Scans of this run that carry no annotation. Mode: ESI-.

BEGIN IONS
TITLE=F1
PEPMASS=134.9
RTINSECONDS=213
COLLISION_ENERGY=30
134.9 999
67.0 30
73.4 19
115.4 17
64.5 17
89.0 16
END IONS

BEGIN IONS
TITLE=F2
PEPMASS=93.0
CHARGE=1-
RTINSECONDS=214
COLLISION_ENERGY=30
93.0 999
93.0 159
65.0 126
73.3 93
76.4 90
67.3 90
62.8 86
80.4 83
51.4 81
END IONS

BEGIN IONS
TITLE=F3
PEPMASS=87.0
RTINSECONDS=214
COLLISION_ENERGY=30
87.0 999
72.5 439
52.1 387
END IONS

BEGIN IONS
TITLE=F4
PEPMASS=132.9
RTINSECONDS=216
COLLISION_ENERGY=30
132.9 999
56.2 21
54.7 20
77.8 19
70.8 19
112.3 19
72.4 18
99.6 18
END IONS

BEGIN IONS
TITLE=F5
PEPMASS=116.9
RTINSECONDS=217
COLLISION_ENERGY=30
116.9 999
99.9 232
98.2 42
51.3 37
95.7 36
59.0 34
END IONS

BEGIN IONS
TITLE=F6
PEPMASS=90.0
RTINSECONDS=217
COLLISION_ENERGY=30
90.0 999
90.0 556
END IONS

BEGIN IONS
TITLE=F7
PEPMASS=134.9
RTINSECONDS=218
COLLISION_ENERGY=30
134.9 999
115.0 21
103.2 20
91.8 19
68.6 19
90.4 19
94.2 18
56.0 18
100.3 18
65.1 17
67.0 17
END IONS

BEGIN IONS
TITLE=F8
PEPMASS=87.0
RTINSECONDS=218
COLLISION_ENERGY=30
67.7 999
53.6 674
58.7 650
END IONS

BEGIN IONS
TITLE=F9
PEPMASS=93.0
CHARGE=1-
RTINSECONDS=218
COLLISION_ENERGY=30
93.0 999
93.0 216
65.0 137
61.4 111
53.2 104
END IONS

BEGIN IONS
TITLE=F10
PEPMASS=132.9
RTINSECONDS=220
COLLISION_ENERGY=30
132.9 999
101.0 21
126.7 21
62.3 20
73.2 20
66.4 20
END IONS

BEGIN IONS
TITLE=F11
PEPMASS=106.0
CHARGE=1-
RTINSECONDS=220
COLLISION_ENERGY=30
65.0 999
106.0 772
55.6 508
60.8 464
99.0 452
51.8 446
69.4 418
70.7 411
56.8 409
64.6 409
END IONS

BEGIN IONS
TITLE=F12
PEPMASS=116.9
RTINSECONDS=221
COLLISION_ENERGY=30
116.9 999
99.9 209
73.0 46
62.9 37
83.7 34
51.5 34
56.3 33
53.9 30
57.3 30
55.7 30
END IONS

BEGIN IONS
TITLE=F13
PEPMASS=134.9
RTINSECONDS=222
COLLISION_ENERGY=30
134.9 999
79.6 19
113.2 16
85.6 16
56.1 15
END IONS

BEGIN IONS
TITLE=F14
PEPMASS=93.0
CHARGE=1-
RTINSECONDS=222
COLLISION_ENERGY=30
93.0 999
93.0 296
57.6 100
58.8 90
56.3 88
65.0 87
END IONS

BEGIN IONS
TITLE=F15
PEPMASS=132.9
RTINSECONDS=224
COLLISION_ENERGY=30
132.9 999
55.2 20
111.1 20
66.5 19
84.0 18
71.1 17
73.5 17
END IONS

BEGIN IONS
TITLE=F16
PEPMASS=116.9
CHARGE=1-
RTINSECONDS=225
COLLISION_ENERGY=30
116.9 999
99.9 258
117.0 67
57.7 49
61.4 40
70.0 39
END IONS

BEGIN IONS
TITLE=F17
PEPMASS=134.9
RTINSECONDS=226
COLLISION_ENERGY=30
134.9 999
65.6 21
78.7 18
82.1 17
64.8 17
END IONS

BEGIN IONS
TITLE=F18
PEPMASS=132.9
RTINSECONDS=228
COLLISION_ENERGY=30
132.9 999
61.7 23
73.7 19
66.3 19
76.7 19
65.1 17
END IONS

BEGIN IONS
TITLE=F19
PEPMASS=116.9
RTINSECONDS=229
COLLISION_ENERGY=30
116.9 999
99.9 236
117.0 53
73.0 41
111.8 36
52.6 34
END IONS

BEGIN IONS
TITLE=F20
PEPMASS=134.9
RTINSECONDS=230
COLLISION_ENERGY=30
134.9 999
122.8 21
120.4 18
67.6 17
59.8 17
107.4 16
END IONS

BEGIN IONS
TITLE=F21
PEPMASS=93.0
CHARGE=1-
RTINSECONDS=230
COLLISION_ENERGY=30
93.0 999
93.0 220
65.0 155
57.3 106
END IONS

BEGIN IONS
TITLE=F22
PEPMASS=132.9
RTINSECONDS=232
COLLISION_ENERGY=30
132.9 999
92.0 23
84.7 23
112.1 21
124.2 20
59.4 18
59.1 18
67.6 18
92.9 18
76.6 18
END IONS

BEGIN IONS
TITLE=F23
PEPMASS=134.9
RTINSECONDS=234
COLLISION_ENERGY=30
134.9 999
67.0 19
95.3 18
69.5 18
60.1 17
74.1 16
54.6 15
57.9 15
END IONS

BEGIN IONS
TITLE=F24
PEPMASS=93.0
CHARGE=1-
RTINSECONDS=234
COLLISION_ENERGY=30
93.0 999
93.0 215
65.0 162
79.3 114
56.1 106
END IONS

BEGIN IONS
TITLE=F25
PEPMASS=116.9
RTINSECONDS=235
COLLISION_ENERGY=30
116.9 999
99.9 199
117.0 67
76.1 46
85.4 42
55.5 42
73.0 40
64.0 39
60.7 38
END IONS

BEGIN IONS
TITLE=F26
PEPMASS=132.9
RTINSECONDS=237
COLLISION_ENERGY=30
132.9 999
74.2 21
133.0 20
86.9 18
51.3 18
53.3 16
END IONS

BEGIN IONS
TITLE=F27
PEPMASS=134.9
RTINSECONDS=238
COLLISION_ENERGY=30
134.9 999
113.3 22
101.7 20
107.0 20
59.8 19
135.2 18
END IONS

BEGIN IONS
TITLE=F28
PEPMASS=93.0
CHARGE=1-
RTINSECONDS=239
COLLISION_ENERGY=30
93.0 999
93.0 197
64.1 91
89.1 88
83.9 86
65.0 83
54.0 83
60.2 80
60.3 75
END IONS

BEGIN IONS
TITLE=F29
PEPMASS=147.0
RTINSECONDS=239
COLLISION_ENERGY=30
62.0 999
147.0 329
102.9 255
89.0 247
69.0 233
59.0 159
87.9 129
123.9 122
90.9 108
50.1 81
END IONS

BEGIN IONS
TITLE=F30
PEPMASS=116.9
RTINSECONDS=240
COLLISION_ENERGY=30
116.9 999
99.9 241
117.0 54
73.0 39
50.9 36
60.4 35
99.9 35
113.2 35
92.9 32
70.6 31
60.4 31
END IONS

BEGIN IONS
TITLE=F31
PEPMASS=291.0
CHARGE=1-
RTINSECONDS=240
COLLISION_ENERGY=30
291.0 999
187.0 694
167.0 393
207.0 368
205.0 287
173.2 210
230.2 208
211.0 200
122.8 196
143.0 194
93.7 186
59.5 180
125.7 178
END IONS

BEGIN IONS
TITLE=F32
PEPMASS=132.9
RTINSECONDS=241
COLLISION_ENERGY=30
132.9 999
90.9 18
76.0 17
94.4 17
77.3 15
66.5 14
END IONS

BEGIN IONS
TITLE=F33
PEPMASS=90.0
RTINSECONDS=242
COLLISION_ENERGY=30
90.0 999
90.0 462
84.2 75
71.5 72
58.8 64
69.4 58
END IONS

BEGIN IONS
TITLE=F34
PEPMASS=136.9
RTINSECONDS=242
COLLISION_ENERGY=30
136.9 999
137.0 130
79.0 89
117.0 50
96.8 42
130.1 40
108.5 40
75.8 37
55.5 37
73.7 37
74.2 36
53.9 36
95.3 35
62.7 35
END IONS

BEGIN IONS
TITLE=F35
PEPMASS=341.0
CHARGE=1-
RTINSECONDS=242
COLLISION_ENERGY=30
217.0 999
237.0 825
341.0 596
224.9 331
301.0 313
189.1 279
220.7 279
120.4 278
53.0 271
70.3 264
153.0 237
END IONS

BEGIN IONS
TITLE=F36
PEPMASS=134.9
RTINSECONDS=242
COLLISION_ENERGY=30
134.9 999
135.0 19
67.0 18
115.0 16
95.0 14
117.7 12
122.2 12
56.9 12
52.7 12
END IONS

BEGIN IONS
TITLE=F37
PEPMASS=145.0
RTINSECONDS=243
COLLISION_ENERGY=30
105.0 999
87.0 775
133.9 511
125.0 511
89.2 480
56.2 448
89.4 405
53.8 396
END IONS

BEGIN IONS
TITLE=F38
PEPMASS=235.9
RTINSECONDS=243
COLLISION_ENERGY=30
103.9 999
128.5 546
188.8 514
126.2 483
163.1 455
207.2 454
104.0 406
END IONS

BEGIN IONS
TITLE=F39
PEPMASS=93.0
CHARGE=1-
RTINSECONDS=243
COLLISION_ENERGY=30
93.0 999
93.0 156
65.0 122
65.1 66
66.0 58
84.8 58
55.9 47
51.7 46
END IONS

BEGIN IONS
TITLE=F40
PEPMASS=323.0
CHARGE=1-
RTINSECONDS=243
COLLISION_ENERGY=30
209.1 999
283.0 916
323.0 909
303.0 804
199.0 638
243.0 570
219.0 547
217.0 455
156.0 345
154.0 339
244.1 314
167.0 312
140.5 310
154.7 298
76.1 287
51.5 285
165.5 284
247.5 271
END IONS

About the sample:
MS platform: Thermo Q Exactive HF hybrid Orbitrap
Run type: pooled QC
This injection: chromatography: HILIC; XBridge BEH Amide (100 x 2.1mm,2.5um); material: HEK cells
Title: Photoaffinity ligand of Cystic Fibrosis corrector VX-445 identifies SCCPDH as an off-target
Repository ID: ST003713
